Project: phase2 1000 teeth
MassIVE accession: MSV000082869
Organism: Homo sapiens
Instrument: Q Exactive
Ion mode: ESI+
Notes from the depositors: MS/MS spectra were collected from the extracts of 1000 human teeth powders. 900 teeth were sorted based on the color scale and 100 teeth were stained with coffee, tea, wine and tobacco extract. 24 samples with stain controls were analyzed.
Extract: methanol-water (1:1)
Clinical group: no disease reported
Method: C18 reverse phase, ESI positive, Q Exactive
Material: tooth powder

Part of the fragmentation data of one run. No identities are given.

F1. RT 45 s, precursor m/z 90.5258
"79.0180","1.000"
"88.0231","0.518"

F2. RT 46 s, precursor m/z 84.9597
"84.9598","1.000"
"85.0286","0.095"
"85.0397","0.099"
"85.0476","0.098"
"85.0590","0.035"
"85.0648","0.039"
"85.0763","0.143"
"85.0809","0.047"

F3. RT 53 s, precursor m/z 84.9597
"84.9597","1.000"
"85.0284","0.095"
"85.0397","0.100"
"85.0475","0.088"
"85.0590","0.031"
"85.0648","0.035"
"85.0762","0.103"
"85.0808","0.029"

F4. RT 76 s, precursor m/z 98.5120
"77.9989","0.082"
"87.0041","1.000"
"90.9477","0.134"
"96.0093","0.075"

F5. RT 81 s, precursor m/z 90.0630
"79.0180","1.000"
"87.0042","0.162"
"88.0232","0.451"
"90.0630","0.087"

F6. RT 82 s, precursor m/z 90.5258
"79.0180","1.000"
"88.0232","0.332"

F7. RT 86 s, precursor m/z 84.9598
"84.9598","1.000"
"85.0285","0.076"
"85.0397","0.099"
"85.0473","0.065"
"85.0648","0.087"
"85.0762","0.101"
"85.0805","0.014"
"85.0846","0.016"

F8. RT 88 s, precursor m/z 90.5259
"79.0180","1.000"
"88.0232","0.453"

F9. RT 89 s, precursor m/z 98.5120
"77.9990","0.096"
"87.0041","1.000"
"90.9477","0.132"
"96.0093","0.077"

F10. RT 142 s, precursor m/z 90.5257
"79.0179","1.000"
"88.0232","0.434"

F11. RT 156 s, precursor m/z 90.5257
"79.0180","1.000"
"88.0231","0.378"

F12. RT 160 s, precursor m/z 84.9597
"84.9597","1.000"
"85.0284","0.040"
"85.0397","0.162"
"85.0478","0.028"
"85.0648","0.089"
"85.0761","0.140"
"85.0839","0.033"

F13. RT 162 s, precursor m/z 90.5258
"79.0180","1.000"
"88.0231","0.493"

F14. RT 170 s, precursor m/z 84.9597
"84.9597","1.000"
"85.0285","0.072"
"85.0396","0.113"
"85.0474","0.027"
"85.0648","0.067"
"85.0761","0.167"

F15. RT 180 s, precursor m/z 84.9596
"84.9597","1.000"
"85.0287","0.056"
"85.0398","0.107"
"85.0475","0.052"
"85.0649","0.129"
"85.0761","0.146"

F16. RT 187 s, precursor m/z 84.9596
"84.9598","1.000"
"85.0285","0.096"
"85.0397","0.228"
"85.0476","0.098"
"85.0650","0.159"
"85.0762","0.232"

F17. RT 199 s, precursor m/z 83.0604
"83.0493","0.135"
"83.0604","1.000"
"83.0857","0.476"

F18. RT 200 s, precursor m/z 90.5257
"79.0180","1.000"
"88.0232","0.594"

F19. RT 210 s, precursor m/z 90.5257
"79.0181","1.000"
"88.0233","0.199"

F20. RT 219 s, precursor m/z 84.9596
"84.9598","1.000"
"85.0285","0.031"
"85.0398","0.126"
"85.0477","0.031"
"85.0648","0.084"
"85.0760","0.159"

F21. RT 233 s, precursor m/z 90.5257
"79.0180","1.000"
"88.0231","0.201"

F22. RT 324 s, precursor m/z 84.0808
"82.7780","0.019"
"84.0445","1.000"
"84.0556","0.131"
"84.0809","0.514"

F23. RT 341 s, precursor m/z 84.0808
"84.0445","1.000"
"84.0809","0.515"

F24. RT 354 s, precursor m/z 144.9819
"100.1120","0.135"
"103.9555","0.146"
"121.9661","1.000"
"144.9821","0.066"

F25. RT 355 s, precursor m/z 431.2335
"263.0465","0.784"
"319.1090","0.754"
"375.1719","1.000"
"431.2342","0.026"

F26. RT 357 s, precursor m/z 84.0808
"77.9306","0.043"
"84.0808","1.000"

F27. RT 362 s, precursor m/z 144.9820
"100.1120","0.119"
"103.9555","0.144"
"121.9661","1.000"
"144.9821","0.071"

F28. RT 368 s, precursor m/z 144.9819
"100.1121","0.115"
"103.9555","0.152"
"121.9661","1.000"
"144.9821","0.067"

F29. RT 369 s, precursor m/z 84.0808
"75.2974","0.043"
"84.0809","1.000"

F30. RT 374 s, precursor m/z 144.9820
"100.1120","0.110"
"103.9555","0.146"
"121.9661","1.000"
"144.9820","0.071"

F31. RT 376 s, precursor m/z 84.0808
"84.0445","1.000"
"84.0556","0.205"
"84.0808","0.695"

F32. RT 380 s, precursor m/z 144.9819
"100.1120","0.102"
"103.9555","0.148"
"121.9660","1.000"
"144.9821","0.074"

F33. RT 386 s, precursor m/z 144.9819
"100.1120","0.110"
"103.9554","0.138"
"121.9660","1.000"
"144.9821","0.075"

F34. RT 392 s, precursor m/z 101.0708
"101.0344","0.101"
"101.0709","1.000"
"101.1073","0.033"
"101.1154","0.107"

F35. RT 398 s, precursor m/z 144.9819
"100.1120","0.111"
"103.9555","0.152"
"121.9660","1.000"
"144.9820","0.077"

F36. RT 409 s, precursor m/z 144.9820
"100.1120","0.118"
"103.9555","0.142"
"121.9661","1.000"
"144.9820","0.079"

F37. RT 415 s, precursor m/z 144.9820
"100.1120","0.151"
"103.9555","0.150"
"121.9660","1.000"
"144.9820","0.071"

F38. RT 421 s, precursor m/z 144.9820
"100.1120","0.141"
"103.9555","0.149"
"121.9661","1.000"
"144.9821","0.077"

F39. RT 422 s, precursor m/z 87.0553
"87.0554","1.000"
"87.0633","0.130"
"87.0918","0.107"
"87.1001","0.016"

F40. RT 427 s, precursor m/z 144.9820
"100.1120","0.115"
"103.9555","0.157"
"121.9660","1.000"
"144.9820","0.075"

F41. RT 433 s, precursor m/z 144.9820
"100.1120","0.114"
"103.9555","0.154"
"121.9660","1.000"
"144.9820","0.081"

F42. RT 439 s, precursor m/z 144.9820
"100.1120","0.126"
"103.9555","0.147"
"121.9661","1.000"
"144.9821","0.075"

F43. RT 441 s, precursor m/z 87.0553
"87.0553","1.000"
"87.0636","0.138"
"87.0917","0.172"
"87.0997","0.061"

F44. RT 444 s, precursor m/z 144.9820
"100.1120","0.131"
"103.9555","0.143"
"121.9661","1.000"
"144.9821","0.076"

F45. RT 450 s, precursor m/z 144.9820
"100.1120","0.131"
"103.9555","0.150"
"121.9661","1.000"
"144.9821","0.079"

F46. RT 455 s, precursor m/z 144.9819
"100.1120","0.110"
"103.9555","0.141"
"121.9661","1.000"
"144.9820","0.078"

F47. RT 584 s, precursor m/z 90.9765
"84.9457","0.081"
"88.0042","1.000"
"89.0019","0.240"

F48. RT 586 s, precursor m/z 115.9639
"83.9937","0.179"
"88.0756","0.084"
"91.9995","0.042"
"92.9481","0.095"
"92.9989","1.000"
"98.0964","0.039"
"102.0042","0.042"
"115.9641","0.068"

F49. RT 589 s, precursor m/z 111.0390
"77.9989","0.031"
"78.9985","0.021"
"79.0180","0.084"
"87.0041","0.315"
"88.0042","1.000"
"90.9477","0.035"
"94.0286","0.028"
"97.0095","0.414"
"99.0135","0.031"

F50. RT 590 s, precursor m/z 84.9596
"84.9114","0.007"
"84.9597","1.000"
"85.0397","0.123"
"85.0762","0.055"

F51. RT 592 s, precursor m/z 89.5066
"77.9989","0.115"
"87.0041","1.000"

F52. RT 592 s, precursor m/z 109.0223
"77.0012","0.112"
"86.0064","1.000"
"88.9524","0.040"
"95.0117","0.071"

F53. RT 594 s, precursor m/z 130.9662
"77.9988","0.150"
"87.0040","1.000"
"88.0041","0.108"
"96.0092","0.049"
"97.0095","0.036"
"99.0135","0.043"
"107.9503","0.036"
"113.9636","0.834"
"115.9638","0.038"
"125.9609","0.047"

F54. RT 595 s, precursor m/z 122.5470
"79.0180","1.000"
"88.0231","0.404"
